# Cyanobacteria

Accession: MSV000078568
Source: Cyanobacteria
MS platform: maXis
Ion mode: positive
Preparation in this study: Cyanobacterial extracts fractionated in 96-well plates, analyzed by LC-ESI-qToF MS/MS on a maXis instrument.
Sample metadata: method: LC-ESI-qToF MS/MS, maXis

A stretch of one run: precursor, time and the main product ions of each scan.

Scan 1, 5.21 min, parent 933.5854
Mass: 166.058, 184.077, 236.144, 249.148, 268.938, 270.978, 277.225, 350.242, 364.884, 371.219, 377.198, 384.980, 394.871, 450.227, 515.813, 551.303, 585.308, 601.278, 613.263, 686.231, 694.231, 714.115, 757.450, 773.899, 800.416, 802.518, 813.782, 826.475, 863.125, 886.275, 928.629, 930.656, 933.576
Relative intensity: 94, 85, 88, 83, 75, 75, 71, 77, 85, 102, 77, 71, 77, 81, 77, 69, 90, 79, 71, 113, 67, 75, 88, 69, 67, 69, 104, 71, 79, 71, 69, 90, 1000

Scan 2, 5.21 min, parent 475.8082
Mass: 105.081, 144.077, 146.098, 155.107, 163.109, 164.092, 166.094, 169.013, 171.089, 182.999, 191.810, 254.146, 276.153, 277.214, 299.211, 304.189, 326.220, 326.263, 337.129, 351.130, 369.149, 389.110, 403.252, 410.162, 411.230, 411.750, 415.205, 431.300, 451.229, 457.273, 467.291, 468.823, 473.301, 473.363, 473.718, 475.804
Relative intensity: 370, 395, 370, 513, 521, 437, 529, 496, 454, 386, 386, 487, 353, 462, 370, 437, 378, 386, 386, 403, 798, 378, 395, 513, 1000, 479, 395, 353, 622, 353, 832, 412, 361, 555, 471, 437

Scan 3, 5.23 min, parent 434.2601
Mass: 155.070, 165.093, 166.924, 177.111, 199.130, 203.147, 210.118, 221.141, 233.186, 234.072, 243.150, 253.141, 277.205, 298.165, 299.197, 351.252, 361.176, 363.179, 367.200, 367.701, 378.246, 390.871, 397.256, 413.156, 423.268, 425.192, 427.321, 431.253, 431.747, 431.784, 432.214, 432.750, 434.256
Relative intensity: 30, 37, 25, 49, 27, 28, 32, 30, 25, 24, 41, 26, 33, 35, 24, 28, 26, 25, 25, 28, 26, 27, 24, 25, 50, 30, 32, 95, 50, 52, 27, 27, 1000

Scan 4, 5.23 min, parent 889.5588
Mass: 133.086, 147.076, 171.063, 214.124, 276.248, 279.001, 280.222, 293.888, 303.138, 332.094, 368.237, 418.879, 475.101, 531.181, 592.146, 595.274, 602.849, 626.189, 630.639, 661.081, 665.463, 690.424, 717.347, 719.283, 720.880, 760.767, 825.411, 847.022, 847.647, 868.557, 884.592, 885.602, 886.197, 886.573, 887.596, 889.550
Relative intensity: 18, 17, 23, 22, 24, 17, 22, 22, 17, 35, 16, 17, 17, 19, 18, 17, 21, 16, 23, 17, 20, 19, 17, 19, 24, 18, 17, 17, 20, 39, 18, 36, 16, 20, 40, 1000

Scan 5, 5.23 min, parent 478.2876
Mass: 144.077, 155.094, 166.090, 169.070, 177.115, 201.044, 205.146, 211.135, 223.146, 258.153, 277.162, 277.217, 282.181, 298.168, 318.224, 351.131, 378.238, 379.278, 408.118, 409.748, 411.230, 411.745, 424.146, 437.118, 444.145, 466.946, 467.791, 468.297, 469.293, 475.277, 475.784, 476.274, 476.309, 478.281
Relative intensity: 34, 43, 32, 32, 62, 34, 35, 32, 36, 31, 39, 50, 41, 35, 34, 30, 32, 30, 36, 37, 40, 32, 37, 34, 32, 41, 72, 42, 34, 32, 56, 38, 51, 1000

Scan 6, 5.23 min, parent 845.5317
Mass: 104.104, 192.085, 200.044, 202.891, 231.088, 233.193, 234.212, 251.147, 278.221, 283.172, 287.144, 288.089, 331.174, 371.222, 380.125, 436.212, 459.015, 464.283, 552.271, 579.501, 586.445, 595.337, 597.262, 603.934, 658.356, 741.491, 776.675, 819.474, 820.470, 823.628, 838.914, 841.570, 842.504, 843.026, 843.680, 845.523
Relative intensity: 10, 12, 11, 12, 10, 10, 12, 10, 10, 10, 9, 14, 14, 12, 10, 10, 15, 11, 9, 12, 10, 9, 10, 10, 10, 10, 11, 10, 10, 10, 12, 24, 10, 10, 10, 1000

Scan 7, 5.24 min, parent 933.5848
Mass: 104.106, 133.090, 163.109, 165.088, 171.133, 179.103, 226.956, 228.004, 233.211, 279.216, 314.970, 359.185, 371.226, 403.260, 460.257, 481.202, 527.413, 601.272, 667.310, 707.694, 811.479, 837.941, 846.523, 887.128, 889.159, 894.482, 898.343, 919.119, 929.622, 931.609, 933.571
Relative intensity: 65, 73, 71, 65, 69, 77, 120, 57, 116, 63, 56, 77, 63, 63, 66, 56, 59, 68, 51, 57, 74, 60, 54, 56, 49, 54, 56, 56, 57, 54, 1000

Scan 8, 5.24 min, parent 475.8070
Mass: 89.060, 102.069, 133.088, 136.992, 155.097, 160.043, 177.108, 188.117, 199.124, 210.118, 221.137, 234.163, 276.156, 282.189, 298.124, 314.190, 320.187, 321.856, 326.709, 370.142, 408.183, 411.227, 436.765, 442.229, 446.279, 451.068, 464.279, 464.811, 467.293, 467.792, 467.979, 468.312, 472.373
Relative intensity: 230, 309, 435, 251, 314, 251, 298, 230, 314, 314, 283, 230, 262, 246, 241, 298, 330, 241, 241, 272, 366, 586, 230, 236, 236, 267, 267, 283, 1000, 513, 257, 309, 272

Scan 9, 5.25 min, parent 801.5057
Mass: 141.056, 233.199, 234.200, 277.215, 318.867, 393.224, 459.250, 466.757, 483.957, 524.396, 555.794, 566.841, 615.487, 717.304, 718.792, 784.878, 790.436, 798.550, 798.644, 799.048, 799.538, 801.497
Relative intensity: 5, 6, 7, 5, 5, 5, 5, 5, 6, 6, 5, 5, 6, 5, 6, 6, 6, 13, 6, 5, 7, 1000

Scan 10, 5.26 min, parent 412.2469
Mass: 97.100, 121.064, 122.067, 124.082, 133.084, 147.078, 165.090, 171.014, 177.109, 185.081, 200.114, 211.139, 212.134, 218.094, 220.089, 221.139, 234.197, 240.195, 254.140, 277.205, 309.197, 321.121, 343.224, 346.190, 356.213, 367.722, 378.215, 388.153, 399.256, 399.749, 400.264, 401.758, 409.234, 409.737, 410.247, 412.243
Relative intensity: 19, 26, 19, 18, 30, 20, 40, 20, 54, 21, 23, 20, 21, 19, 23, 19, 19, 20, 20, 35, 19, 31, 19, 21, 36, 18, 19, 21, 41, 36, 19, 20, 39, 94, 33, 1000

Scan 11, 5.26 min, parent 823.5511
Mass: 131.070, 133.085, 161.110, 167.104, 170.109, 175.093, 177.111, 178.113, 193.118, 208.144, 211.187, 233.188, 234.194, 237.130, 243.193, 245.141, 263.175, 275.244, 277.215, 278.222, 280.889, 309.189, 321.240, 353.219, 363.244, 398.232, 423.265, 496.981, 507.619, 529.322, 573.333, 585.397, 757.411, 779.518, 783.278, 823.541
Relative intensity: 88, 181, 79, 82, 66, 169, 107, 109, 95, 66, 66, 299, 79, 72, 80, 79, 72, 70, 320, 188, 70, 102, 70, 228, 69, 77, 70, 67, 74, 123, 77, 73, 74, 74, 73, 1000

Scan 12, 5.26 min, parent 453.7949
Mass: 131.066, 166.090, 174.075, 177.109, 177.134, 189.042, 200.111, 221.136, 226.117, 243.116, 254.140, 257.115, 270.143, 271.132, 276.145, 277.090, 277.210, 282.974, 295.682, 321.192, 326.212, 329.167, 389.220, 389.715, 423.233, 445.280, 445.780, 446.265, 448.194, 451.221, 451.338
Relative intensity: 174, 322, 199, 260, 167, 177, 167, 254, 209, 280, 309, 199, 187, 206, 170, 196, 283, 167, 183, 170, 203, 177, 971, 264, 183, 1000, 791, 318, 190, 196, 167

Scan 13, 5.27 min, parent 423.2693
Mass: 121.064, 133.085, 144.077, 161.092, 165.088, 166.090, 177.112, 188.101, 209.116, 210.115, 221.135, 232.133, 233.187, 243.146, 254.139, 260.171, 277.214, 282.172, 304.190, 304.254, 346.197, 353.226, 363.171, 367.204, 368.213, 407.204, 408.194, 421.243
Relative intensity: 817, 548, 531, 253, 303, 369, 369, 498, 353, 913, 415, 573, 564, 299, 261, 423, 747, 349, 369, 257, 278, 303, 270, 726, 291, 1000, 332, 307

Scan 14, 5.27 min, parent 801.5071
Mass: 797.544, 798.549, 799.543, 801.498
Relative intensity: 24, 9, 5, 1000

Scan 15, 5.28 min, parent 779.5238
Mass: 121.062, 131.069, 133.084, 147.079, 163.107, 173.102, 175.096, 176.112, 177.112, 191.103, 193.123, 211.132, 219.123, 221.135, 233.190, 265.163, 275.234, 277.213, 278.217, 279.158, 287.205, 299.190, 309.192, 321.242, 323.188, 347.257, 353.216, 365.269, 397.241, 398.236, 407.274, 409.295, 411.239, 717.451, 777.459, 779.513
Relative intensity: 68, 65, 95, 76, 67, 50, 99, 51, 247, 55, 62, 49, 133, 154, 341, 85, 62, 415, 65, 59, 52, 86, 58, 82, 62, 67, 117, 73, 64, 53, 60, 53, 50, 61, 51, 1000

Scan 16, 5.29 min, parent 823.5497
Mass: 93.083, 133.085, 135.117, 147.082, 149.096, 156.924, 165.090, 175.095, 177.112, 196.128, 220.126, 221.135, 233.190, 234.193, 265.164, 277.215, 309.191, 353.214, 365.259, 366.277, 369.197, 369.227, 386.238, 397.236, 441.264, 542.377, 574.372, 757.468, 758.480, 763.850, 774.448, 819.476, 820.459, 820.489, 821.478, 823.540
Relative intensity: 64, 185, 58, 100, 60, 60, 105, 96, 168, 64, 58, 120, 303, 98, 120, 195, 103, 121, 76, 83, 58, 65, 63, 98, 67, 114, 66, 167, 95, 58, 65, 196, 88, 78, 75, 1000

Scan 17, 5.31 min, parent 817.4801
Mass: 135.082, 145.065, 145.101, 177.113, 233.188, 263.143, 265.187, 277.210, 297.176, 303.120, 305.172, 342.180, 353.235, 407.174, 409.231, 431.238, 454.765, 455.322, 463.718, 472.813, 482.347, 536.331, 543.374, 604.712, 681.292, 711.161, 721.222, 726.743, 757.483, 765.226, 773.436, 775.279, 797.463, 800.546, 813.482, 817.472
Relative intensity: 17, 18, 21, 31, 35, 20, 18, 30, 17, 17, 16, 15, 19, 18, 19, 17, 20, 17, 18, 17, 16, 15, 22, 17, 17, 15, 21, 17, 18, 19, 24, 17, 20, 16, 16, 1000

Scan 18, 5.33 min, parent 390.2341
Mass: 121.064, 132.078, 133.085, 134.089, 145.018, 145.053, 149.021, 155.069, 165.089, 177.112, 183.196, 186.093, 189.043, 199.096, 199.122, 205.086, 207.098, 209.113, 215.062, 233.072, 242.130, 263.104, 274.149, 280.179, 296.850, 323.895, 336.118, 343.197, 353.209, 354.291, 365.144, 387.221, 387.724, 388.223, 388.722, 390.230
Relative intensity: 22, 9, 22, 10, 10, 10, 26, 10, 25, 25, 9, 9, 14, 13, 23, 9, 12, 24, 10, 13, 11, 9, 9, 10, 9, 10, 12, 14, 13, 9, 14, 130, 90, 73, 22, 1000

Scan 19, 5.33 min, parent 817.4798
Mass: 133.089, 149.183, 189.044, 193.096, 203.036, 219.119, 221.138, 233.083, 241.103, 246.982, 275.201, 277.094, 277.220, 277.248, 279.151, 347.131, 365.276, 408.255, 431.747, 465.545, 470.199, 489.357, 529.738, 573.338, 632.550, 695.742, 701.244, 708.716, 732.382, 734.765, 756.388, 773.438, 774.441, 813.555, 814.435, 817.473
Relative intensity: 22, 16, 19, 15, 16, 18, 15, 14, 15, 20, 15, 27, 15, 15, 14, 14, 18, 14, 20, 16, 19, 14, 19, 16, 15, 17, 14, 17, 17, 14, 14, 44, 22, 14, 14, 1000

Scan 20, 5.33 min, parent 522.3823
Mass: 91.057, 100.112, 107.092, 109.099, 130.052, 142.060, 150.135, 166.081, 184.074, 185.073, 203.175, 222.140, 228.972, 236.148, 237.150, 326.105, 332.200, 335.174, 350.294, 360.828, 365.158, 369.847, 388.208, 413.265, 417.301, 439.303, 442.840, 444.158, 451.080, 456.282, 471.806, 498.762, 504.378, 510.251, 514.201, 522.378
Relative intensity: 22, 22, 21, 27, 19, 18, 18, 26, 120, 18, 19, 19, 23, 153, 25, 26, 20, 20, 19, 19, 22, 23, 21, 25, 24, 21, 19, 20, 20, 23, 28, 20, 23, 19, 22, 1000

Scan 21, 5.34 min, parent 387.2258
Mass: 94.020, 103.055, 121.065, 130.047, 133.084, 138.049, 161.059, 165.092, 168.103, 171.105, 177.114, 199.094, 205.092, 209.115, 221.136, 226.102, 227.105, 233.069, 245.143, 257.140, 259.087, 259.125, 262.122, 277.099, 278.102, 278.214, 333.172, 334.199, 335.192, 365.210, 365.707, 371.224, 372.236, 379.230, 385.209, 387.223
Relative intensity: 33, 41, 42, 45, 45, 36, 28, 44, 27, 30, 66, 54, 49, 46, 27, 27, 29, 56, 31, 30, 27, 33, 27, 63, 31, 34, 35, 60, 31, 124, 78, 28, 31, 30, 49, 1000

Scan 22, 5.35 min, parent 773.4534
Mass: 128.954, 133.087, 145.060, 159.103, 165.095, 177.110, 184.072, 193.121, 233.071, 233.196, 253.138, 255.163, 263.145, 265.162, 277.219, 303.228, 347.139, 371.244, 397.236, 409.231, 409.735, 432.243, 463.212, 504.432, 523.381, 543.189, 588.230, 611.170, 662.105, 685.278, 685.390, 690.822, 713.449, 729.391, 739.380, 773.445
Relative intensity: 20, 30, 17, 20, 40, 18, 18, 17, 36, 22, 20, 19, 21, 25, 31, 23, 18, 20, 19, 34, 20, 17, 26, 16, 20, 23, 18, 17, 17, 24, 32, 23, 17, 29, 18, 1000

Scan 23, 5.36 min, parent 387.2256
Mass: 113.136, 121.066, 123.039, 133.062, 133.087, 144.060, 152.059, 165.090, 170.090, 174.074, 177.115, 189.044, 209.118, 221.140, 226.097, 227.110, 233.070, 233.191, 240.115, 243.116, 249.112, 254.089, 255.140, 257.139, 277.097, 284.137, 321.121, 338.121, 341.198, 365.208, 365.706, 369.373, 385.234, 387.222
Relative intensity: 17, 51, 16, 22, 20, 16, 28, 29, 16, 25, 25, 19, 23, 25, 31, 17, 64, 23, 16, 35, 17, 16, 15, 25, 18, 16, 28, 17, 20, 28, 23, 18, 18, 1000

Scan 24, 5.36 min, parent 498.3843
Mass: 100.116, 104.106, 125.004, 127.930, 144.100, 173.035, 175.145, 184.072, 190.115, 201.912, 226.956, 236.149, 237.151, 270.120, 298.172, 322.081, 330.125, 333.129, 338.289, 358.759, 371.161, 388.404, 400.141, 404.837, 421.225, 434.252, 442.732, 463.174, 473.182, 475.249, 476.236, 478.813, 495.572, 495.820, 496.342, 498.377
Relative intensity: 27, 24, 26, 43, 114, 25, 25, 101, 36, 25, 26, 147, 28, 32, 26, 26, 25, 24, 31, 28, 24, 26, 28, 24, 24, 25, 28, 25, 24, 28, 25, 37, 25, 26, 72, 1000

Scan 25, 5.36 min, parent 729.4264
Mass: 133.080, 135.075, 151.103, 175.099, 177.119, 179.129, 186.894, 209.119, 218.233, 277.212, 279.241, 283.936, 292.144, 301.218, 321.240, 349.122, 349.278, 353.216, 367.200, 375.256, 387.215, 409.241, 436.270, 442.315, 474.273, 502.204, 514.052, 565.147, 607.417, 670.417, 681.864, 685.384, 714.418, 716.223, 726.475, 729.418
Relative intensity: 25, 25, 25, 30, 37, 31, 25, 30, 25, 39, 29, 30, 29, 27, 28, 25, 31, 26, 27, 25, 34, 31, 30, 27, 25, 25, 29, 26, 28, 33, 29, 39, 30, 28, 30, 1000

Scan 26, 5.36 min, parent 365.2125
Mass: 133.051, 138.042, 152.060, 155.100, 160.058, 161.070, 174.071, 175.101, 177.114, 189.042, 199.123, 207.054, 218.100, 218.162, 222.125, 226.091, 227.106, 233.071, 234.057, 240.111, 249.117, 251.087, 264.145, 277.095, 278.098, 286.915, 303.079, 309.148, 321.133, 335.102, 345.197, 353.127, 363.212, 363.252, 365.209
Relative intensity: 33, 33, 54, 34, 37, 36, 34, 36, 31, 31, 41, 30, 31, 32, 35, 31, 33, 101, 33, 33, 36, 31, 45, 60, 31, 32, 30, 30, 52, 34, 36, 33, 30, 57, 1000

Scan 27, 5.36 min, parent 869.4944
Mass: 158.962, 165.093, 206.762, 226.960, 288.925, 291.097, 327.234, 381.108, 382.960, 393.192, 408.191, 469.371, 499.078, 505.586, 526.340, 532.917, 551.304, 575.828, 672.826, 679.491, 761.026, 772.267, 794.891, 801.499, 802.498, 803.499, 803.686, 822.498, 823.479, 850.385, 861.086, 869.488
Relative intensity: 51, 49, 60, 49, 45, 50, 47, 47, 47, 41, 47, 43, 43, 62, 42, 46, 41, 42, 51, 41, 43, 51, 42, 1000, 468, 160, 51, 42, 68, 41, 46, 204

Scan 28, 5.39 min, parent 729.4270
Mass: 123.113, 133.086, 163.107, 175.095, 177.111, 193.124, 221.141, 233.194, 255.159, 256.123, 265.158, 277.212, 309.192, 329.015, 341.176, 347.261, 365.713, 375.261, 378.176, 387.214, 387.244, 387.723, 415.023, 455.045, 457.158, 468.336, 471.339, 483.187, 607.770, 623.369, 625.059, 641.352, 670.422, 685.377, 686.386, 729.418
Relative intensity: 17, 16, 18, 19, 26, 23, 15, 29, 19, 19, 15, 35, 16, 15, 18, 18, 23, 21, 18, 17, 18, 19, 19, 17, 17, 15, 16, 15, 17, 17, 21, 28, 15, 47, 22, 1000

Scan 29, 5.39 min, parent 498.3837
Mass: 96.083, 97.063, 104.106, 137.129, 144.102, 162.109, 165.157, 172.054, 173.081, 181.106, 184.078, 214.929, 236.148, 237.167, 238.155, 269.032, 271.145, 289.131, 337.281, 341.179, 351.200, 376.185, 390.226, 421.119, 421.776, 427.852, 429.211, 430.726, 434.833, 441.252, 463.276, 476.238, 476.738, 478.338, 496.338, 498.378
Relative intensity: 51, 47, 44, 42, 53, 46, 47, 47, 44, 49, 41, 40, 142, 58, 44, 40, 41, 42, 65, 40, 46, 55, 50, 52, 48, 42, 53, 59, 53, 63, 55, 58, 59, 58, 153, 1000

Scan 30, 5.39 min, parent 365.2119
Mass: 100.992, 131.053, 139.052, 160.061, 161.063, 163.072, 167.104, 176.079, 182.069, 183.077, 196.087, 209.118, 214.127, 218.103, 221.141, 227.100, 231.046, 233.068, 234.072, 240.107, 249.117, 250.117, 262.159, 277.094, 277.166, 278.104, 287.127, 302.189, 307.226, 309.107, 321.122, 321.680, 343.196, 343.710, 354.875, 365.208
Relative intensity: 17, 20, 17, 19, 39, 20, 21, 21, 28, 35, 21, 30, 21, 22, 18, 21, 17, 41, 32, 17, 22, 19, 21, 49, 19, 18, 18, 22, 22, 21, 17, 27, 34, 17, 23, 1000

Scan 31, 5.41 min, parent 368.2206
Mass: 94.016, 111.041, 121.070, 123.038, 124.045, 133.079, 139.057, 141.048, 141.951, 148.081, 161.069, 162.974, 165.089, 177.116, 189.049, 219.101, 221.139, 227.103, 233.067, 242.111, 254.152, 263.109, 266.914, 277.096, 277.218, 284.892, 291.107, 298.175, 303.186, 344.197, 353.224, 365.205, 365.708, 366.212, 368.216
Relative intensity: 19, 23, 29, 22, 18, 21, 23, 20, 19, 20, 20, 19, 19, 19, 40, 20, 19, 18, 33, 18, 19, 19, 19, 27, 18, 18, 21, 18, 20, 19, 18, 203, 329, 124, 1000

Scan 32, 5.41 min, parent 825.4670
Mass: 97.008, 151.115, 167.008, 184.072, 222.137, 247.198, 277.220, 278.147, 365.207, 366.214, 397.438, 416.723, 490.326, 507.283, 529.334, 530.181, 545.658, 558.269, 559.186, 611.740, 619.151, 621.129, 651.338, 711.797, 719.330, 734.457, 735.406, 757.027, 757.469, 758.468, 759.480, 775.450, 779.475, 780.479, 782.220, 825.461
Relative intensity: 54, 60, 66, 62, 58, 62, 72, 58, 87, 89, 54, 72, 55, 59, 54, 54, 52, 56, 62, 72, 63, 52, 58, 66, 68, 58, 62, 70, 1000, 334, 145, 52, 59, 52, 56, 200

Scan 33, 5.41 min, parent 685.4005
Mass: 107.050, 118.069, 184.075, 221.129, 276.228, 277.213, 297.111, 298.103, 313.268, 321.688, 346.227, 365.694, 367.191, 406.227, 411.704, 417.947, 425.085, 432.926, 445.261, 489.198, 507.215, 535.244, 537.207, 543.800, 546.230, 577.921, 590.723, 591.700, 614.377, 626.398, 641.352, 642.267, 643.125, 646.992, 683.288, 685.393
Relative intensity: 37, 41, 42, 30, 40, 42, 33, 35, 34, 44, 34, 30, 44, 38, 44, 35, 35, 38, 45, 39, 34, 44, 31, 37, 42, 34, 32, 31, 36, 31, 45, 36, 31, 31, 32, 1000

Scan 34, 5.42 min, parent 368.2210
Mass: 109.064, 137.132, 139.048, 140.044, 142.051, 143.013, 156.074, 165.090, 167.055, 167.088, 183.101, 184.104, 199.096, 199.172, 220.937, 221.073, 243.121, 250.117, 261.103, 287.142, 288.089, 290.144, 297.171, 303.107, 313.749, 321.128, 323.264, 325.882, 329.669, 330.660, 343.197, 345.213, 365.210, 365.708, 366.214, 366.716
Relative intensity: 86, 92, 114, 128, 105, 94, 84, 113, 88, 113, 96, 90, 111, 101, 84, 83, 105, 90, 83, 94, 90, 99, 101, 128, 84, 107, 107, 111, 86, 103, 83, 84, 912, 1000, 388, 113

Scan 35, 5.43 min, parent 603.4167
Mass: 107.094, 115.033, 121.064, 132.073, 133.086, 135.086, 165.089, 175.099, 177.111, 197.088, 209.115, 217.167, 221.140, 233.188, 235.136, 265.161, 277.217, 278.220, 297.163, 309.184, 315.171, 321.244, 322.247, 341.201, 342.206, 353.207, 356.181, 365.271, 387.236, 403.232, 491.280, 492.289, 497.351, 559.393, 601.299, 603.408
Relative intensity: 109, 101, 163, 107, 508, 126, 163, 194, 271, 109, 140, 116, 260, 297, 124, 132, 620, 155, 124, 132, 147, 283, 138, 114, 176, 140, 107, 143, 109, 134, 262, 138, 118, 161, 188, 1000

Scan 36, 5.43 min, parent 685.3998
Mass: 184.069, 203.042, 231.058, 254.867, 258.220, 278.350, 289.165, 321.253, 334.241, 336.220, 340.265, 361.391, 365.208, 365.701, 377.143, 378.110, 405.249, 424.897, 458.197, 486.877, 498.371, 540.307, 596.416, 603.421, 613.879, 622.653, 627.480, 631.319, 638.913, 641.360, 651.328, 664.776, 683.315, 683.533, 683.882, 685.391
Relative intensity: 24, 21, 22, 21, 25, 25, 24, 28, 22, 23, 23, 28, 72, 27, 23, 24, 26, 22, 24, 28, 25, 26, 35, 22, 27, 22, 29, 22, 22, 60, 31, 22, 22, 22, 29, 1000

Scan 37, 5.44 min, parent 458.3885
Mass: 103.051, 109.103, 157.103, 162.119, 173.100, 184.094, 187.152, 191.099, 204.169, 213.109, 236.150, 267.086, 290.106, 312.179, 316.094, 331.152, 351.849, 352.177, 361.138, 371.936, 396.990, 401.248, 404.188, 407.295, 424.224, 430.329, 433.212, 433.792, 436.320, 439.168, 448.826, 455.823, 456.268, 456.333, 456.769, 458.383
Relative intensity: 38, 51, 41, 38, 41, 49, 52, 44, 38, 42, 43, 52, 40, 39, 39, 40, 39, 49, 54, 42, 49, 45, 46, 42, 45, 47, 58, 56, 39, 56, 49, 40, 77, 48, 173, 1000

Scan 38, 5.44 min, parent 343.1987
Mass: 107.079, 122.067, 150.069, 152.058, 157.096, 161.064, 163.142, 174.075, 175.067, 183.074, 189.047, 196.091, 199.141, 204.081, 226.093, 233.066, 260.091, 267.204, 277.098, 277.213, 278.161, 283.088, 293.199, 295.018, 295.118, 299.162, 303.141, 304.202, 305.151, 321.181, 327.000, 332.156, 336.775, 341.212, 343.195
Relative intensity: 39, 39, 36, 37, 32, 39, 43, 97, 35, 50, 46, 34, 50, 32, 33, 131, 35, 37, 32, 43, 32, 32, 45, 38, 32, 32, 50, 39, 56, 33, 34, 41, 32, 42, 1000

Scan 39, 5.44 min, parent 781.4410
Mass: 121.064, 131.069, 133.086, 141.061, 177.108, 201.217, 205.086, 219.051, 233.188, 260.191, 318.889, 353.265, 354.220, 356.073, 373.146, 404.244, 445.316, 454.316, 457.226, 543.109, 571.252, 644.630, 652.822, 656.412, 713.443, 713.618, 714.447, 715.442, 716.468, 731.241, 746.562, 778.429, 779.421, 779.515, 779.562, 781.434
Relative intensity: 88, 101, 80, 76, 96, 109, 74, 78, 88, 84, 72, 86, 96, 76, 92, 86, 78, 78, 72, 80, 78, 76, 101, 78, 1000, 88, 384, 140, 96, 74, 78, 107, 103, 138, 74, 123

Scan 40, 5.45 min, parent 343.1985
Mass: 99.991, 115.038, 117.072, 119.084, 135.082, 137.095, 141.127, 145.015, 146.057, 150.951, 152.058, 158.073, 162.947, 163.092, 169.083, 174.075, 182.066, 183.080, 189.038, 205.089, 215.084, 217.158, 229.126, 233.071, 243.116, 247.223, 251.078, 259.080, 277.097, 282.700, 299.166, 303.110, 304.102, 321.188, 324.726, 343.195
Relative intensity: 62, 46, 56, 39, 44, 45, 41, 53, 55, 63, 61, 52, 46, 53, 49, 102, 45, 64, 52, 47, 45, 42, 43, 112, 54, 42, 48, 81, 93, 47, 47, 41, 42, 97, 61, 1000
